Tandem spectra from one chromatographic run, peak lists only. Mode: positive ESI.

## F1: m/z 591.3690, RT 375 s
{{591.3708, 100.0} {469.3335, 56.3} {227.1440, 36.3} {223.1700, 33.2} {451.3222, 32.7} {205.1596, 30.4} {105.0344, 24.9} {187.1488, 21.8} {423.3278, 21.4} {203.1438, 17.2} {199.1489, 16.6} {231.1390, 14.9} {433.3121, 14.6} {315.2328, 14.3}}

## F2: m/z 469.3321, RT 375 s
{{469.3334, 100.0} {451.3225, 19.5} {205.1594, 17.9} {223.1699, 17.4} {231.1388, 12.3} {187.1490, 8.3} {213.1282, 6.9} {433.3122, 6.8} {227.1442, 5.0} {423.3273, 4.7} {175.1489, 4.1} {203.1441, 4.1} {185.1330, 3.9} {145.1020, 3.5}}

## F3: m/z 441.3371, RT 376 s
{{441.3380, 100.0} {423.3273, 59.8} {203.1439, 20.8} {199.1488, 18.8} {205.1594, 16.8} {223.1700, 15.5} {187.1488, 11.6} {175.1487, 11.0} {424.3304, 10.2} {405.3168, 9.4} {185.1332, 8.7} {173.1332, 7.3} {147.1174, 5.6} {201.1645, 5.5}}

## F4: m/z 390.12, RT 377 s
{{268.0825, 100.0} {105.0343, 82.4} {136.0399, 54.2} {149.0238, 31.6} {240.0665, 16.3} {390.1192, 14.8} {167.0347, 10.8} {71.0866, 8.5} {237.0762, 7.0} {269.0846, 6.5} {372.1088, 5.3} {154.0508, 5.2} {258.0770, 4.4} {106.0378, 3.5}}

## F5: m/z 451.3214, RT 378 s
{{451.3227, 100.0} {205.1595, 22.9} {433.3122, 19.3} {231.1392, 9.9} {147.1175, 8.4} {213.1284, 8.1} {187.1488, 6.9} {185.1336, 5.5} {227.1440, 5.2} {203.1437, 4.0} {423.3290, 4.0} {405.3184, 4.0} {415.3005, 3.6} {175.1488, 3.6}}

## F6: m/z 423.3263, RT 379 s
{{423.3274, 100.0} {405.3171, 14.7} {205.1596, 6.5} {199.1487, 6.0} {147.1174, 5.0} {203.1438, 4.1} {187.1486, 3.9} {185.1334, 3.8} {175.1486, 3.5} {173.1332, 3.0} {119.0861, 3.0} {201.1648, 2.8} {95.0863, 2.5} {406.3202, 2.2}}

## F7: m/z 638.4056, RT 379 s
{{152.0712, 100.0} {134.0606, 73.9} {638.4075, 46.3} {469.3343, 3.1} {153.0746, 2.7} {205.1591, 2.6} {451.3226, 2.1}}

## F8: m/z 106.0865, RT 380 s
{{106.0870, 100.0} {58.0663, 86.1} {89.0844, 12.5} {88.0766, 8.1} {62.0612, 1.8}}

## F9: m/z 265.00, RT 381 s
{{241.9883, 100.0} {223.9776, 39.5} {256.0041, 29.7} {102.1286, 3.4} {196.9668, 2.1}}

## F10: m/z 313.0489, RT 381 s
{{212.0384, 100.0} {313.0500, 65.8} {210.0228, 47.8} {197.0146, 9.4} {213.0418, 5.9} {91.0552, 5.6} {211.0264, 3.6} {180.0127, 3.3} {238.0173, 3.1} {149.0240, 2.8}}

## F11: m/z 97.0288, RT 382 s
{{97.0293, 100.0} {69.0346, 19.1} {53.0034, 3.1} {71.0138, 1.6} {70.0662, 0.9}}

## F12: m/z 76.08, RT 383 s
{{58.0663, 100.0} {59.0741, 87.0} {76.0767, 50.2}}

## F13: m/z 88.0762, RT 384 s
{{88.0766, 100.0} {70.0662, 24.3} {58.0663, 12.8} {72.0455, 1.3} {72.0818, 0.7}}

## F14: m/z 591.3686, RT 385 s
{{591.3705, 100.0} {469.3332, 61.7} {227.1436, 36.6} {451.3220, 30.2} {223.1703, 30.2} {205.1593, 27.8} {105.0343, 23.2} {187.1489, 22.4} {203.1441, 16.5} {423.3278, 15.8} {199.1491, 15.0} {433.3120, 13.6} {231.1391, 13.6} {441.3373, 12.8}}

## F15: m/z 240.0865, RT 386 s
{{104.0350, 100.0} {107.0499, 61.5} {119.0499, 57.0} {137.0602, 39.6} {97.0292, 37.1} {240.0871, 34.2} {69.0346, 29.7} {147.0447, 29.5} {194.0824, 16.5} {60.0455, 16.1} {151.0635, 15.0} {91.0552, 14.5} {232.0030, 14.1} {204.0661, 13.9}}

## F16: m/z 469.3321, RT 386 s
{{469.3333, 100.0} {451.3226, 20.0} {205.1594, 19.0} {223.1701, 17.3} {231.1386, 12.0} {187.1489, 8.6} {213.1281, 6.1} {433.3134, 6.0} {227.1434, 5.2} {423.3275, 4.9} {175.1483, 4.8} {203.1443, 4.1} {185.1335, 4.0} {147.1174, 3.6}}

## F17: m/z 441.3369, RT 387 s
{{441.3381, 100.0} {423.3273, 61.7} {205.1597, 21.5} {203.1443, 20.9} {199.1492, 15.9} {223.1707, 15.5} {175.1487, 15.5} {187.1486, 12.5} {424.3302, 11.3} {405.3157, 11.2} {185.1332, 8.8} {95.0864, 7.7} {173.1337, 6.7} {201.1647, 6.4}}

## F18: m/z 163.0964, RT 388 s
{{87.0450, 100.0} {59.0503, 32.9} {89.0607, 21.2} {103.0762, 12.6} {85.0294, 11.3} {77.0607, 5.4} {88.0483, 3.4} {105.0342, 3.4} {69.0345, 2.8} {133.0866, 2.7}}

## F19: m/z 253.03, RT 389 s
{{207.0232, 100.0} {196.0072, 65.0} {253.0286, 46.1} {98.9850, 19.5} {208.0266, 5.1} {150.0560, 4.5} {121.0402, 4.5} {235.0180, 4.4} {134.0608, 2.8} {69.0345, 2.5} {81.0708, 2.4}}

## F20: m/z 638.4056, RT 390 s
{{152.0712, 100.0} {134.0606, 76.2} {638.4075, 47.6} {153.0744, 3.3} {205.1597, 2.5} {135.0647, 2.4} {469.3324, 2.3}}

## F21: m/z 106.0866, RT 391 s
{{106.0871, 100.0} {58.0663, 91.9} {89.0844, 14.2} {88.0766, 8.8}}

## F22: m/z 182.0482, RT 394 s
{{56.0506, 100.0} {136.0432, 60.7} {182.0486, 47.0} {138.0555, 4.7}}

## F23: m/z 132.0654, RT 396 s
{{60.0455, 100.0} {132.0661, 39.2} {114.0557, 16.9} {73.0295, 14.1} {72.0455, 8.4} {85.0294, 6.6} {68.0506, 6.6} {58.0663, 5.8} {69.0345, 5.5} {86.0611, 5.3} {96.0454, 4.4} {57.0346, 4.1} {84.0454, 3.3} {86.0973, 3.3}}

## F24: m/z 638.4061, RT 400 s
{{152.0712, 100.0} {134.0607, 73.4} {638.4076, 48.9} {153.0750, 4.6} {151.0635, 2.5} {135.0638, 2.2} {205.1605, 2.2} {451.3208, 2.1} {223.1704, 2.1}}

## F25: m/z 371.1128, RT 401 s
{{371.1140, 100.0} {353.1028, 40.4} {321.0769, 39.5} {279.0663, 20.7} {335.0931, 20.3} {293.0819, 19.8} {303.0657, 11.2} {339.0876, 10.6} {311.0913, 9.9} {307.0978, 9.9} {295.0974, 9.0} {325.1094, 8.9} {265.0869, 6.2} {322.0805, 4.9}}

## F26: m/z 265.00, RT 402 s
{{241.9883, 100.0} {223.9778, 40.2} {256.0040, 31.2} {196.9666, 2.0}}

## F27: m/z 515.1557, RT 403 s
{{353.1033, 100.0} {515.1575, 92.0} {321.0769, 78.9} {279.0662, 54.8} {335.0928, 44.6} {293.0818, 37.8} {307.0977, 27.9} {497.1448, 20.6} {371.1137, 19.6} {265.0862, 16.5} {303.0663, 14.4} {325.1077, 13.4} {483.1292, 12.9} {354.1064, 10.8}}

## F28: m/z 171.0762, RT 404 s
{{141.0664, 100.0} {154.0505, 72.1} {171.0766, 71.2} {84.0454, 56.6} {89.0719, 51.1} {124.0400, 45.1} {72.0454, 26.2} {110.0607, 22.7} {142.0868, 20.9} {124.0764, 16.1} {126.0556, 15.0} {96.0816, 10.7} {123.0557, 8.4} {125.0718, 8.1}}

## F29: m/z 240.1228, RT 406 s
{{60.0455, 100.0} {240.1237, 16.2} {90.0560, 8.3} {121.0656, 7.0} {161.0604, 3.6} {198.0436, 2.8} {69.0345, 2.6} {97.0293, 2.2} {222.1123, 2.1} {204.1007, 2.1} {56.0506, 2.1}}

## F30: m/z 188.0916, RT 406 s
{{170.0818, 100.0} {84.0454, 36.3} {188.0918, 13.0} {142.0869, 10.8} {88.0225, 7.8} {128.0712, 6.5} {124.0762, 6.5} {171.0858, 5.9} {96.0818, 2.6}}

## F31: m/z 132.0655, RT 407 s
{{60.0455, 100.0} {132.0661, 37.3} {73.0294, 15.7} {114.0557, 10.9} {72.0454, 8.7} {68.0506, 5.5} {86.0610, 5.5} {85.0293, 4.9} {84.0453, 3.9} {58.0662, 3.5} {96.0451, 3.2} {86.0973, 2.8} {115.0760, 2.5}}

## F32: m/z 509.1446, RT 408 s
{{509.1464, 100.0} {491.1359, 44.5} {335.0917, 23.0} {473.1255, 21.5} {445.1291, 16.0} {427.1203, 14.0} {477.1185, 12.5} {353.1028, 12.1} {295.0972, 11.9} {282.0901, 8.9} {281.0820, 8.5} {463.1417, 7.3} {307.0985, 7.0} {455.1151, 6.6}}

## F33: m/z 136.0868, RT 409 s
{{95.0612, 100.0} {136.0874, 46.6} {82.0535, 9.7} {69.0457, 5.5} {109.0768, 5.3} {119.0610, 4.3} {96.0641, 4.2} {68.0505, 3.9} {81.0015, 3.7} {108.0452, 3.0} {56.0506, 2.5} {94.0535, 2.5} {107.0610, 2.3}}

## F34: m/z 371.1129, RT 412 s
{{371.1142, 100.0} {321.0763, 44.7} {353.1032, 40.6} {293.0818, 22.9} {335.0941, 17.5} {279.0672, 16.4} {303.0661, 13.9} {339.0862, 11.9} {265.0872, 11.0} {307.0984, 10.4} {325.1098, 8.5} {295.0979, 8.2} {311.0932, 7.3} {275.0699, 3.3}}

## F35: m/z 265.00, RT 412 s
{{241.9882, 100.0} {223.9776, 40.2} {256.0041, 31.9} {196.9667, 2.5}}

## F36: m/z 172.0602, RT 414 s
{{126.0555, 100.0} {172.0611, 77.4} {128.0348, 56.2} {114.0556, 55.7} {154.0504, 39.8} {89.0719, 31.1} {72.0454, 20.9} {154.0866, 15.9} {82.0296, 15.8} {100.0402, 14.0} {84.0453, 13.6} {126.0916, 11.5} {82.0659, 10.9} {144.0660, 10.3}}

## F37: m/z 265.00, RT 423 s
{{241.9883, 100.0} {223.9777, 43.9} {256.0040, 34.5} {196.9671, 2.1}}

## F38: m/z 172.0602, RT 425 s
{{126.0555, 100.0} {172.0610, 75.4} {128.0348, 56.0} {154.0504, 32.3} {100.0401, 16.2} {82.0297, 14.8} {89.0718, 11.7} {84.0453, 10.9} {154.0867, 10.0} {72.0453, 9.7} {82.0661, 9.6} {98.0610, 9.4} {144.0659, 8.6} {127.0590, 5.0}}

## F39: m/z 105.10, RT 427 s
{{60.0819, 100.0} {58.0662, 9.7} {61.0853, 5.7}}

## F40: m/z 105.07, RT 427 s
{{60.0819, 100.0} {58.0662, 9.4} {61.0852, 6.8} {105.0706, 5.3} {59.0741, 2.8}}

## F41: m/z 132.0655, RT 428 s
{{60.0455, 100.0} {132.0661, 39.5} {73.0295, 13.7} {114.0558, 10.7} {72.0454, 9.8} {87.0449, 8.0} {68.0505, 7.2} {86.0609, 5.9} {85.0293, 4.7} {58.0662, 4.4} {114.0921, 4.1} {84.0453, 2.3}}

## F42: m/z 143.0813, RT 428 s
{{143.0821, 100.0} {125.0716, 65.6} {81.0457, 49.7} {95.0613, 45.5} {98.0610, 18.2} {126.0558, 7.8} {60.0455, 6.6} {70.0662, 5.0} {83.0614, 4.8} {62.0609, 4.8} {83.0870, 4.8} {55.0554, 4.0} {125.1077, 3.5}}

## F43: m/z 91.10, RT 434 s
{{72.0818, 100.0} {73.0851, 10.0} {70.0662, 6.9}}

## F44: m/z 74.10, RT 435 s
{{74.0975, 100.0} {56.0506, 17.0} {57.0711, 10.1} {57.0346, 3.1}}

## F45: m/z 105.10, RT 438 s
{{60.0819, 100.0} {58.0662, 10.5} {61.0853, 5.9}}

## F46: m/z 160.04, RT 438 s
{{116.0478, 100.0} {160.0376, 27.4} {141.0665, 6.0} {111.0563, 2.7} {118.9683, 2.1}}

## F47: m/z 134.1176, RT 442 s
{{98.0973, 100.0} {134.1182, 80.8} {116.1077, 37.0} {88.0225, 3.3} {73.0659, 2.8} {120.9629, 2.8} {58.0662, 2.6} {113.0746, 2.6} {63.0734, 2.5}}

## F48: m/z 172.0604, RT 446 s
{{172.0610, 100.0} {126.0556, 89.8} {128.0348, 54.8} {154.0503, 37.3} {89.0718, 26.4} {72.0453, 20.8} {82.0297, 16.0} {100.0401, 14.3} {82.0661, 11.5} {84.0453, 10.7} {98.0608, 9.2} {144.0661, 8.1} {100.0763, 6.5} {110.0607, 4.8}}

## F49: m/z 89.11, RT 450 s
{{72.0818, 100.0} {70.0662, 19.7} {72.0455, 13.0} {71.0694, 2.1}}

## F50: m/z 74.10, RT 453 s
{{74.0975, 100.0} {56.0506, 1.8} {57.0348, 0.7}}

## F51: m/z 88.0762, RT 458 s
{{88.0766, 100.0} {70.0662, 28.7} {72.0818, 15.3} {72.0455, 3.3}}

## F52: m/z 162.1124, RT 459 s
{{162.1131, 100.0} {62.0612, 39.2} {102.0922, 36.1} {120.0665, 10.2} {105.0338, 9.4} {59.0501, 5.6} {58.0662, 2.7} {74.0610, 2.0} {103.0954, 2.0} {140.0350, 1.6} {116.1079, 1.4} {50.0637, 1.1}}

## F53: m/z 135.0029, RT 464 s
{{135.0035, 100.0} {98.0971, 22.0} {107.0863, 18.9} {70.0531, 15.9} {50.9955, 12.6} {54.9130, 12.2}}

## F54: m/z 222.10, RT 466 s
{{222.0977, 100.0} {178.1233, 71.9} {58.0662, 33.4} {119.0498, 28.7} {136.0621, 23.4} {158.0127, 11.2} {134.9971, 5.4} {98.9762, 5.4} {163.0396, 4.7} {116.9867, 4.3} {91.0550, 3.2} {140.0027, 2.5} {179.1267, 2.2} {77.1003, 2.1}}

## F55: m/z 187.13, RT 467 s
{{187.1269, 100.0} {88.0224, 90.4} {144.1390, 16.6} {83.0865, 11.6}}

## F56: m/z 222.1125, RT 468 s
{{222.1138, 100.0} {178.1234, 48.6} {58.0663, 30.4} {119.0498, 29.8} {136.0622, 28.1} {116.9866, 11.6} {158.0131, 11.6} {134.9970, 5.4} {140.0022, 4.9} {98.9766, 3.5} {149.0237, 3.5} {163.0395, 3.4} {120.0534, 2.3}}

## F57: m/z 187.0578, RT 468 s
{{187.0586, 100.0} {88.0225, 22.1} {144.1388, 6.8} {83.0865, 3.2} {142.0690, 1.7} {130.9391, 0.8} {104.9933, 0.8} {60.0820, 0.8} {105.0487, 0.7}}

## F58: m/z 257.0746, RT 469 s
{{257.0753, 100.0} {58.0662, 10.7} {123.1175, 3.3} {56.9038, 1.2}}

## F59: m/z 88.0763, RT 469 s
{{88.0766, 100.0} {70.0662, 29.5} {72.0818, 12.3} {72.0455, 4.5}}

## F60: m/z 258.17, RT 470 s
{{258.1710, 100.0} {58.0663, 44.9} {123.1174, 14.0} {242.0418, 2.1} {140.1432, 1.8} {80.0986, 1.6} {111.0217, 1.6} {112.1182, 1.5} {134.0158, 1.4}}

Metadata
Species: Paenibacillus_sp
MS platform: Q Exactive
Preparation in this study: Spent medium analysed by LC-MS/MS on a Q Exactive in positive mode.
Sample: strain: URHA0014; treatment: bacterial isolate incubation in plant exudates; method: Q Exactive, positive mode, LC-MS/MS; material: spent medium
Dataset: Avena isolates exudates uptake
Repository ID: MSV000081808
